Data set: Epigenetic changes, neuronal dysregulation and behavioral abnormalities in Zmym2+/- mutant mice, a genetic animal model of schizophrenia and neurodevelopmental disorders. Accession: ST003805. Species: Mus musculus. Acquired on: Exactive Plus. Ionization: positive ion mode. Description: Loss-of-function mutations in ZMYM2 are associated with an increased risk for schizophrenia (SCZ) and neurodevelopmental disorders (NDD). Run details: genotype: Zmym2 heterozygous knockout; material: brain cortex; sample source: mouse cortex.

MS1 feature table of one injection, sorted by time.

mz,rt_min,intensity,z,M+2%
449.153,0.37,6.9e5,-,-
450.157,0.41,1.7e5,-,-
238.067,0.44,2.1e5,-,-
429.240,0.56,1.1e5,1,9
274.873,0.56,1.8e5,-,-
290.847,0.56,1.8e5,-,-
265.111,0.57,2.2e5,1,5
260.197,0.57,1.1e5,1,-
380.027,0.57,8.3e4,-,-
222.988,0.57,4.0e5,1,15
364.053,0.57,1.0e5,1,8
449.117,0.57,1.5e5,1,-
280.092,0.58,5.3e5,1,-
222.029,0.58,5.0e5,1,7
323.084,0.58,2.4e5,1,7
433.143,0.58,8.4e4,1,-
339.058,0.58,8.3e4,-,-
345.066,0.58,7.2e4,-,-
454.153,0.58,1.8e5,1,-
448.099,0.58,1.4e5,1,11
307.110,0.58,1.4e5,-,-
438.179,0.58,1.4e5,1,-
469.153,0.58,9.6e4,-,-
317.029,0.58,7.7e4,-,-
453.179,0.58,7.7e4,-,-
285.128,0.59,6.1e5,1,-
416.197,0.59,3.5e5,1,-
432.172,0.59,2.3e5,1,7
282.048,0.59,1.9e5,1,8
231.170,0.59,1.7e5,1,-
397.144,0.59,9.8e4,-,-
547.267,0.59,9.3e4,1,-
389.179,0.59,8.5e4,1,-
301.102,0.59,8.4e4,-,-
432.125,0.59,7.6e4,-,-
282.119,0.60,1.3e5,1,-
315.142,0.60,1.1e5,1,-
245.161,0.62,1.7e5,1,15
248.149,0.62,9.7e4,-,-
438.113,0.63,1.2e5,1,8
